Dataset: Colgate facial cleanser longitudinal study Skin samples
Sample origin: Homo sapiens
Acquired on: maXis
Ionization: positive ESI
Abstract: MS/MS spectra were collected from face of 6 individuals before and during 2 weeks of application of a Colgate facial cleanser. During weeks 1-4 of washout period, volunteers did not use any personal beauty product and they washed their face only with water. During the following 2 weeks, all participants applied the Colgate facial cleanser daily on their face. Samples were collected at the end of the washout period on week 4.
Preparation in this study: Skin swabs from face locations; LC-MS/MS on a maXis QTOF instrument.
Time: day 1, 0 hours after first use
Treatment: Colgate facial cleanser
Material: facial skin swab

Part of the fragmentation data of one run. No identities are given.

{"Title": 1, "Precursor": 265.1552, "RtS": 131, "ions": [[93.070, 112], [111.114, 124], [116.068, 276], [117.073, 187], [120.078, 351], [130.070, 264], [148.063, 124], [166.084, 1000], [166.985, 66], [205.086, 181], [219.075, 92], [235.129, 118], [246.110, 158], [248.163, 103]]}

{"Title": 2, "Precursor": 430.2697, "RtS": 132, "ions": [[86.096, 321], [157.131, 238], [185.080, 291], [185.131, 230], [186.172, 150], [223.061, 190], [239.143, 169], [246.145, 1000], [247.148, 200], [292.221, 186], [298.217, 342], [327.111, 171], [415.244, 196], [430.269, 494]]}

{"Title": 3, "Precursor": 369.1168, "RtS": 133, "ions": [[99.045, 164], [135.082, 129], [156.075, 235], [175.119, 134], [182.081, 139], [185.082, 134], [233.085, 157], [311.164, 159], [311.215, 141], [317.178, 169], [353.179, 131], [367.147, 237], [367.185, 157], [369.113, 1000]]}

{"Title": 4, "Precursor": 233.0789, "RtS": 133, "ions": [[86.094, 89], [106.062, 80], [118.058, 70], [156.064, 73], [179.071, 101], [179.110, 63], [207.101, 72], [215.020, 98], [215.090, 46], [217.110, 91], [233.078, 1000]]}

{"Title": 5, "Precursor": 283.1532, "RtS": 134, "ions": [[135.115, 92], [165.086, 99], [185.078, 78], [187.114, 80], [195.070, 90], [222.082, 78], [224.127, 124], [234.107, 80], [243.132, 111], [243.230, 103], [257.245, 99], [263.125, 80], [265.147, 155], [283.152, 1000]]}

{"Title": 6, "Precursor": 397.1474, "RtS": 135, "ions": [[94.069, 72], [99.070, 74], [124.087, 79], [185.043, 107], [187.140, 60], [197.119, 72], [208.109, 77], [215.140, 71], [235.093, 92], [242.155, 77], [251.077, 60], [331.174, 82], [395.166, 64], [397.147, 1000]]}

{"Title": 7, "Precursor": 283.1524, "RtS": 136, "ions": [[84.091, 92], [112.086, 98], [130.053, 91], [157.065, 130], [174.080, 85], [175.127, 78], [197.108, 86], [210.082, 84], [223.086, 96], [236.093, 91], [237.215, 169], [249.149, 104], [265.115, 133], [283.152, 1000]]}

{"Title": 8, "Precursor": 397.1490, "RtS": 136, "ions": [[113.098, 242], [146.068, 218], [167.073, 469], [176.052, 239], [187.141, 218], [211.063, 199], [231.056, 224], [241.022, 251], [250.136, 203], [267.123, 203], [283.123, 255], [352.187, 236], [395.257, 230], [397.147, 1000]]}

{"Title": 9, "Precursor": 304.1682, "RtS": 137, "ions": [[96.063, 190], [132.054, 205], [159.092, 920], [165.121, 213], [169.141, 224], [171.113, 423], [188.069, 372], [196.131, 190], [205.099, 497], [259.160, 287], [285.135, 298], [287.139, 614], [302.201, 301], [304.166, 1000]]}

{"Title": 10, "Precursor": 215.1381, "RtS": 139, "ions": [[153.088, 38], [155.106, 417], [158.002, 174], [169.122, 97], [186.121, 156], [195.068, 138], [197.122, 143], [213.187, 90], [215.138, 1000]]}

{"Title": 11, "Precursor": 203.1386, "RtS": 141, "ions": [[88.040, 90], [101.109, 122], [125.094, 152], [142.127, 102], [157.144, 71], [178.998, 86], [203.141, 1000]]}

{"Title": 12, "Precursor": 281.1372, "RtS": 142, "ions": [[109.031, 118], [120.081, 199], [136.072, 126], [167.104, 219], [177.139, 106], [211.112, 118], [221.150, 96], [224.073, 106], [247.126, 128], [247.245, 105], [255.158, 99], [265.138, 145], [279.121, 106], [281.135, 1000]]}
